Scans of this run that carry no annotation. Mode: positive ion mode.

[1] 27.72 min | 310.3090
strong (>30%): 265.110 292.212 293.207
medium (5-30%): 222.171 250.203 251.270 268.248 269.057 274.227 275.317

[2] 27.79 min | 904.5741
strong (>30%): 719.459 817.580 818.615 846.647 856.660 886.745 887.761 904.580
medium (5-30%): 800.601 819.625

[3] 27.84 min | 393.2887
strong (>30%): 113.114 148.995 150.011 151.002 280.166 281.163
medium (5-30%): 114.107 167.076 263.140 375.357

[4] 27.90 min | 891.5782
strong (>30%): 219.115 468.284 524.254 607.287 706.728 770.579 845.670 861.709 873.541
medium (5-30%): 440.265

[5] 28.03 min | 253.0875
strong (>30%): 195.007 210.971 235.165
medium (5-30%): 111.138 122.962 151.153 179.086 193.066 197.195 217.247

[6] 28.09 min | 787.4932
strong (>30%): 184.032 602.645 769.742
medium (5-30%): 219.203 524.444 601.637 727.766 728.577 769.062 770.592

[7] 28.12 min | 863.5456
strong (>30%): 656.712 678.581 776.635 845.694
medium (5-30%): 207.967 706.497 761.472 762.593 765.654 804.721

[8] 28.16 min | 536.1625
strong (>30%): 149.044 281.050 299.060 415.034
medium (5-30%): 167.054 221.083 223.062 341.016 344.974 359.027

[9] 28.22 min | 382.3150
strong (>30%): 103.093 175.138 337.323 364.341
medium (5-30%): 319.225 322.349 323.376 338.279 347.322 365.333

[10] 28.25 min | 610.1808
strong (>30%): 221.083 285.008 355.068
medium (5-30%): 149.044 239.094 281.050 299.060 344.975 400.983 415.035

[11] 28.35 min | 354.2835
strong (>30%): 103.051 175.013 337.209
medium (5-30%): 336.155
weak (<5%): 88.054 266.976 309.172

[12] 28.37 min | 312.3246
strong (>30%): 267.240 294.189 295.282
medium (5-30%): 152.156 240.244 254.223 266.228 270.309 277.296 284.326

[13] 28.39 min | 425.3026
strong (>30%): 369.262
medium (5-30%): 267.331 313.155 323.315 341.287 365.214 370.199 407.315 408.409
weak (<5%): 384.366

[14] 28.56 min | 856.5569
strong (>30%): 671.574 769.537 838.584
medium (5-30%): 183.961 770.611 820.576 839.640
weak (<5%): 715.515 728.668 771.512

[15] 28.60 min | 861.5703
strong (>30%): 592.250
medium (5-30%): 486.205 498.291 524.308 598.367 648.285 676.532 760.547 774.632 843.612

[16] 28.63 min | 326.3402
strong (>30%): 250.923 308.260
medium (5-30%): 163.101 174.952 267.279 280.152 281.156 284.148 290.256 309.191

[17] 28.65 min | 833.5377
strong (>30%): 592.269 648.322 704.323
medium (5-30%): 355.055 746.507 747.579 815.616
weak (<5%): 649.314 760.608 816.562

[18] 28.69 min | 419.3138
strong (>30%): 127.054 275.103 293.108
medium (5-30%): 149.064 356.376 374.388 384.284 401.441
weak (<5%): 275.846 279.260

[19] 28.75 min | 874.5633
strong (>30%): 689.770 856.711
medium (5-30%): 524.450 601.688 770.601 787.698 800.708 811.688 838.550 857.567

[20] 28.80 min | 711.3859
strong (>30%): 613.647 653.322 666.579 693.514
medium (5-30%): 570.471 630.795 635.466 638.555 654.342 679.498

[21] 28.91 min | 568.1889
strong (>30%): 371.108 519.144
medium (5-30%): 505.515 523.368 550.529 551.463
weak (<5%): 481.374 503.254 549.657 559.565

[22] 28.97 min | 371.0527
strong (>30%): 259.134 329.018 355.072
medium (5-30%): 129.019 147.051 194.990 241.103 295.038 311.115 353.094

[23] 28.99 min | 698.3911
strong (>30%): 557.658 600.566 653.485 680.533
medium (5-30%): 574.633 617.620 635.682 640.576 654.837 681.407

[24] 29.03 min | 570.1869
strong (>30%): 521.109
medium (5-30%): 371.167 373.072 385.428 465.270 483.343 507.504 551.599 552.466 553.501

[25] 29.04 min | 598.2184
strong (>30%): 521.119
medium (5-30%): 371.138 372.044 373.062 505.176 520.287
weak (<5%): 357.106 535.506 580.298

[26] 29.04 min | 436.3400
strong (>30%): 100.112 149.023
medium (5-30%): 98.984 167.031 269.984
weak (<5%): 96.061 177.827 227.020 228.229 424.422

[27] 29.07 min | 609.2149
strong (>30%): 551.411 590.550 591.449
medium (5-30%): 477.370 546.635 549.464 563.569 564.581 573.471 592.439

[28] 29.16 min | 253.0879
strong (>30%): 194.986 210.971 235.106
medium (5-30%): 157.065 168.924 193.050 197.127 207.135 217.227 235.924

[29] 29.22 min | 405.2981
strong (>30%): 99.089 113.139 127.111 141.119 148.952 247.058 261.109 275.148 289.057 387.260

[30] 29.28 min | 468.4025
strong (>30%): 423.262 450.262 451.344
medium (5-30%): 134.960 391.353 405.276 413.118 433.364
weak (<5%): 412.297 432.296

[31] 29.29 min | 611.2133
strong (>30%): 285.008 355.068 356.068
medium (5-30%): 149.044 221.083 222.083 286.008 299.060 300.060 401.985

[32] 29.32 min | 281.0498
strong (>30%): 263.175
medium (5-30%): 179.071 207.178 221.079 223.141 235.205 245.179
weak (<5%): 123.083 197.147 225.062

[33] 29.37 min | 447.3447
strong (>30%): 141.008 289.123 307.122 391.134 431.100
medium (5-30%): 99.073 148.906 342.925 384.263 429.366

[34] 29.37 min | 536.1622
strong (>30%): 149.044 281.050 299.060 415.035
medium (5-30%): 167.055 221.083 223.062 341.016 344.975 359.027

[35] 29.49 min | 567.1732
strong (>30%): 521.437 522.319 548.508 549.462
medium (5-30%): 184.088 437.533 503.590 507.011 509.404 550.554

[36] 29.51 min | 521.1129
strong (>30%): 223.020 281.026 502.507 503.382 505.216
medium (5-30%): 283.001 297.118 299.096 461.405 475.341

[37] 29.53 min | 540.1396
strong (>30%): 477.317 495.353 522.560 523.314
medium (5-30%): 285.093 459.476 479.428 480.351 507.246 521.492

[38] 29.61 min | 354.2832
strong (>30%): 103.030 175.052 337.221
medium (5-30%): 336.296
weak (<5%): 267.070 309.222

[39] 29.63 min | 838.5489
strong (>30%): 653.580
medium (5-30%): 398.136 602.320 603.343 620.354
weak (<5%): 621.347 651.610 652.605 782.520 820.640

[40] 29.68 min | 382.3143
strong (>30%): 103.039 175.045 337.012 364.238
medium (5-30%): 323.250 323.994 346.201 365.203
weak (<5%): 172.138 325.243

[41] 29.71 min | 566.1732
strong (>30%): 521.150 548.419
medium (5-30%): 281.071 297.078 299.029 371.085 372.082 503.451 547.628 549.571

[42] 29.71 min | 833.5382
strong (>30%): 184.072 219.173
medium (5-30%): 149.044 163.111 195.101 221.083 299.061 355.068 356.070 746.474

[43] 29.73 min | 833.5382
strong (>30%): 355.040 356.049 648.601 704.578 747.538 760.637 770.629 815.641
medium (5-30%): 219.195 816.597

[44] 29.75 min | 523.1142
strong (>30%): 504.480 505.341
medium (5-30%): 281.032 282.036 283.011 299.011 459.437 460.413 477.420 506.221

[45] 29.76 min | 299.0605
strong (>30%): 100.925 123.087 171.912 181.157 190.827 231.787 249.039 269.973 271.075 281.190

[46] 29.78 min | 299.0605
strong (>30%): 239.131 281.153 282.937
medium (5-30%): 199.049 243.202 253.205 257.120 263.196 280.274 282.264

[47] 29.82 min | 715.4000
strong (>30%): 659.408 670.484
medium (5-30%): 603.329
weak (<5%): 617.599 660.188

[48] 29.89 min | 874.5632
strong (>30%): 689.621 702.437 756.542 787.551 824.630 842.594 856.680
medium (5-30%): 806.695 838.592 857.702

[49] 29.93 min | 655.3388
strong (>30%): 447.169 448.188 449.169
medium (5-30%): 354.236 391.115 392.129 393.140 599.396 637.389 638.460

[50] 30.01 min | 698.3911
strong (>30%): 600.563 653.486 680.584
medium (5-30%): 513.491 557.549 574.655 635.546 638.508 640.501 681.578

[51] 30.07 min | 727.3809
strong (>30%): 629.560 654.413 669.382
medium (5-30%): 607.606 653.636 709.488
weak (<5%): 613.270 667.678 670.316 710.528

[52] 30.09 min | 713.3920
strong (>30%): 615.549 654.500 655.493 695.699
medium (5-30%): 626.307 650.679 653.281 668.698 669.543 677.484

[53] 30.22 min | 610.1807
strong (>30%): 285.008 355.068
medium (5-30%): 149.044 221.083 239.094 281.050 299.060 400.983 415.035 418.994

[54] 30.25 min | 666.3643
strong (>30%): 509.182 621.307
medium (5-30%): 271.204 279.113 335.175 433.152 453.120 565.245
weak (<5%): 215.142 223.051

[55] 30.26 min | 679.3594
strong (>30%): 494.452 606.434 621.468 661.477
medium (5-30%): 291.230 410.038 546.432 605.621 616.827 619.350

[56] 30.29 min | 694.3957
strong (>30%): 621.375
medium (5-30%): 184.005 509.448 551.583 622.447 633.672 636.543 675.571 676.404 677.621

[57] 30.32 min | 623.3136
strong (>30%): 433.152 434.156 623.314
medium (5-30%): 147.116 148.119 244.996 377.090 378.093 435.158
weak (<5%): 321.028

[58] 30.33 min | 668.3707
strong (>30%): 623.313
medium (5-30%): 510.186 511.189 567.252 622.312
weak (<5%): 279.113 280.116 336.178 509.181 566.243

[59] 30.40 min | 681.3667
strong (>30%): 622.367
medium (5-30%): 262.288 621.426 623.342 639.593 662.719 663.599 673.083
weak (<5%): 397.358 553.639

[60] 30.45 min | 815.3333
strong (>30%): 116.968 184.072 195.035
medium (5-30%): 185.076
weak (<5%): 95.085 124.999 685.234

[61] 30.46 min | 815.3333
strong (>30%): 194.973 629.608 630.630
medium (5-30%): 184.030 634.441 674.504 771.400 796.629 797.646
weak (<5%): 673.558

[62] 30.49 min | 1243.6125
strong (>30%): 621.460 622.370 623.381
medium (5-30%): 900.642 927.536
weak (<5%): 280.166 509.467 1113.900 1183.798 1226.321

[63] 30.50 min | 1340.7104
strong (>30%): 719.440 720.439
medium (5-30%): 702.299 855.114 984.884 1119.570 1309.390 1323.254
weak (<5%): 582.278 907.765

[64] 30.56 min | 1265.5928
strong (>30%): 643.357 644.360 645.363

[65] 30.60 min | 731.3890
strong (>30%): 183.988 481.313 633.509 713.496
medium (5-30%): 184.953 368.270 590.567 621.487 646.382 675.484

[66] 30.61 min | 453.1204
strong (>30%): 223.051 241.062 397.059 453.121
medium (5-30%): 159.080 175.015 279.114 297.124
weak (<5%): 143.085 205.041

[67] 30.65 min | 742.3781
strong (>30%): 184.072 599.250 655.312
medium (5-30%): 118.047 214.231 219.173 369.183 509.176 543.187 684.219

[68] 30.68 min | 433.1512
strong (>30%): 377.078
medium (5-30%): 215.099 223.028 244.959 279.108 321.022 377.690
weak (<5%): 335.248

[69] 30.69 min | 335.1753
strong (>30%): 243.157 271.209 279.134
medium (5-30%): 213.135 215.125 223.110 277.143 281.159
weak (<5%): 205.026 305.218

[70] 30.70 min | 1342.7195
strong (>30%): 722.431 1324.506
medium (5-30%): 542.174 839.689 890.457 1035.521 1059.159 1088.101 1186.428 1292.979

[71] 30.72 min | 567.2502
strong (>30%): 511.189 567.251
medium (5-30%): 215.142 223.050 224.054 272.207 273.211 280.116 454.123 455.126

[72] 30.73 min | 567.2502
strong (>30%): 511.215
medium (5-30%): 336.148 337.153 455.145 510.234
weak (<5%): 271.238 272.179 273.156 280.077 335.138

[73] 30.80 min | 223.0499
strong (>30%): 177.072 205.050
medium (5-30%): 141.115 143.135 159.071 163.081 207.071
weak (<5%): 165.108 183.113 195.120

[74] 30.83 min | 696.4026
strong (>30%): 511.442 621.361 622.415 623.316 678.398 679.349
medium (5-30%): 598.582 609.375 615.606 636.470

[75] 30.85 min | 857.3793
strong (>30%): 184.072 770.474
medium (5-30%): 185.076 305.980 485.203 745.353 769.474 801.425
weak (<5%): 91.054 207.999

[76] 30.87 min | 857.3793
strong (>30%): 672.624 769.565 770.575 839.697
medium (5-30%): 503.325 789.587 801.499 807.561 821.675 825.738

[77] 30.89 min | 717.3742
strong (>30%): 619.645 699.592
medium (5-30%): 481.413 532.666 576.609 610.563 655.729 659.507 672.602 700.595

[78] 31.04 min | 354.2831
strong (>30%): 103.027 175.042 337.193
medium (5-30%): 336.147
weak (<5%): 267.053 309.248

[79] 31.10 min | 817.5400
strong (>30%): 219.173
medium (5-30%): 163.111 184.072
weak (<5%): 185.076

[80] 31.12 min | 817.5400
strong (>30%): 576.292 632.349
medium (5-30%): 219.122 688.385 799.646
weak (<5%): 633.381 798.673

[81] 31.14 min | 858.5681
strong (>30%): 184.072 207.997 674.515 772.487
medium (5-30%): 109.101 120.965 185.076 595.982 652.530
weak (<5%): 230.804

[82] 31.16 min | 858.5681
strong (>30%): 674.594 772.598 841.617
medium (5-30%): 207.953 652.607 656.597 673.567 771.800 803.567 823.583

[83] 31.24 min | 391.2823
strong (>30%): 113.089 148.971 279.140
medium (5-30%): 71.074 166.983 261.018 373.288
weak (<5%): 233.166 280.009

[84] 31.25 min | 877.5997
strong (>30%): 219.173 336.190
medium (5-30%): 163.111 364.185 470.226 498.294 554.356
weak (<5%): 346.175 396.212 660.396

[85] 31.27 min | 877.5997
strong (>30%): 219.085 364.119 396.168 470.189 558.269 576.292 632.335
medium (5-30%): 526.271 688.449 772.544

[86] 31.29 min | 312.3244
strong (>30%): 267.235 276.293 294.212
medium (5-30%): 123.102 183.105 228.200 238.011 253.243 270.318 295.257

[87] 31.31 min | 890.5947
strong (>30%): 705.698 803.621 872.651
medium (5-30%): 606.224 728.632 771.651 785.601 805.639 831.627 873.637

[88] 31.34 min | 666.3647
strong (>30%): 509.182 621.307
medium (5-30%): 271.204 279.113 335.175 433.152 453.120 565.245
weak (<5%): 215.142 223.051

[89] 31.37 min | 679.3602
strong (>30%): 660.634 661.493 662.468
medium (5-30%): 183.992 494.476 619.008 619.623 621.677 623.440 634.788

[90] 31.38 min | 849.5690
strong (>30%): 219.173 336.190
medium (5-30%): 163.111 364.185 470.225 498.294 554.356 660.397
weak (<5%): 346.174 396.211

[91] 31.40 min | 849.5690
strong (>30%): 396.180 470.222 558.252 576.256 614.351 632.231 776.448 832.581
medium (5-30%): 219.090 688.443

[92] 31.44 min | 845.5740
strong (>30%): 576.346 660.691 827.704
medium (5-30%): 632.371 758.655 771.747 786.682 787.929 789.518 828.443

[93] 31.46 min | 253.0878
strong (>30%): 195.052 211.013 235.132
medium (5-30%): 169.121 179.175 193.021 197.108 207.186 217.137
weak (<5%): 151.139

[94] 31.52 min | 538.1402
strong (>30%): 505.178 521.183
medium (5-30%): 281.073 282.089 283.074 492.591 493.472 519.526 520.518
weak (<5%): 475.400

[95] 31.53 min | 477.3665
strong (>30%): 97.860 118.058 123.116 139.119 212.104 298.273 408.871

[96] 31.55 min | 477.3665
strong (>30%): 459.345 460.257
medium (5-30%): 341.423 369.668 389.289 403.274 417.103 419.250 421.297 432.332

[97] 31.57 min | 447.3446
strong (>30%): 141.061 289.032 307.162 431.062
medium (5-30%): 85.047 149.015 391.069 429.315
weak (<5%): 430.207 447.339

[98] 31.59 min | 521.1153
strong (>30%): 223.069 281.009 297.020 502.691 503.324
medium (5-30%): 207.062 299.073 475.493 476.352 504.416

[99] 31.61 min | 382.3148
strong (>30%): 103.030 175.047 364.260
medium (5-30%): 336.356 337.289 346.395 365.306
weak (<5%): 312.347 319.303 325.351

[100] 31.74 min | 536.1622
strong (>30%): 149.044 281.050 299.060 415.034
medium (5-30%): 167.054 221.083 223.062 341.016 344.975 359.027

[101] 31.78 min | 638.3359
strong (>30%): 526.181 582.242
medium (5-30%): 337.022 393.085 394.088 525.178 581.239
weak (<5%): 184.073 470.119

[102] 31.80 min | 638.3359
strong (>30%): 582.303
medium (5-30%): 581.307 620.421 621.398
weak (<5%): 431.139 453.485 526.237 575.528 583.383 593.498

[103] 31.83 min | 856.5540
strong (>30%): 184.072 769.470
medium (5-30%): 305.979 465.237 485.200
weak (<5%): 142.947 207.997

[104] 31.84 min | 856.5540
strong (>30%): 671.573 769.546
medium (5-30%): 770.473 838.657
weak (<5%): 306.073 715.575 771.590 806.635 820.733 824.633

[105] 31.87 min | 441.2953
strong (>30%): 441.299
medium (5-30%): 267.195 269.123 283.293 315.143 381.233 385.323 396.367 423.300 424.415

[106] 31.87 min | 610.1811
strong (>30%): 149.044 221.083 281.050 285.008 299.060 355.068
medium (5-30%): 239.094 344.975 400.983 418.994

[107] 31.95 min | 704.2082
strong (>30%): 184.000 373.039 430.088 431.117 445.181 446.157 447.145 668.678 669.310
medium (5-30%): 429.192

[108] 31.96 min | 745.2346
strong (>30%): 184.071 535.453 604.619 621.615 646.530 685.531 686.535 700.796 726.593 727.817

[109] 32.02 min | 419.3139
strong (>30%): 127.102 275.153
medium (5-30%): 113.112 141.092 261.130 279.178 289.154 293.172
weak (<5%): 149.018 307.208

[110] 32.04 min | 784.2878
strong (>30%): 184.031 421.347 599.590 643.671 724.631 725.601 766.578
medium (5-30%): 207.949 765.674 767.487

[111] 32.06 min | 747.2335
strong (>30%): 183.980
medium (5-30%): 463.274 561.507 605.555 606.580 649.548 687.379 688.695 728.622 729.625

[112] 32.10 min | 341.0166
strong (>30%): 305.261 323.242
medium (5-30%): 267.206 281.319 295.051 299.186 322.298 324.293 325.042 325.929

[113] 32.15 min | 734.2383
strong (>30%): 184.025
medium (5-30%): 373.121 374.174 431.117 432.148 433.179 447.179 448.142 449.124 671.081

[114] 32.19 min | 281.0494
strong (>30%): 281.050
medium (5-30%): 265.019
weak (<5%): 95.085 104.992 179.092 221.139 254.961 266.998

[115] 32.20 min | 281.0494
strong (>30%): 263.191
medium (5-30%): 207.159 221.228 235.223 245.194 262.232 264.186
weak (<5%): 151.187 179.140 209.237

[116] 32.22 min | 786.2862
strong (>30%): 183.990 601.651
medium (5-30%): 568.423 600.874 645.622 688.635 726.703 727.740 767.945 768.821

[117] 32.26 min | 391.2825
strong (>30%): 113.068 148.964 279.089
medium (5-30%): 71.066 166.955 261.001 373.321

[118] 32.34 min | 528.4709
strong (>30%): 465.420 470.491 483.405 510.351 511.358
medium (5-30%): 447.479 451.385 469.129 493.255 528.476

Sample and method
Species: Mus musculus
Instrument: LTQ Orbitrap Velos Pro
Run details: time: 1 days; material: lung; method: lipidomics LC-MS/MS positive mode, LTQ Orbitrap Velos Pro
Project: Mouse lung lipidomics response to a wild type infectious clone of H7N9 Influenza virus and mutants
Accession: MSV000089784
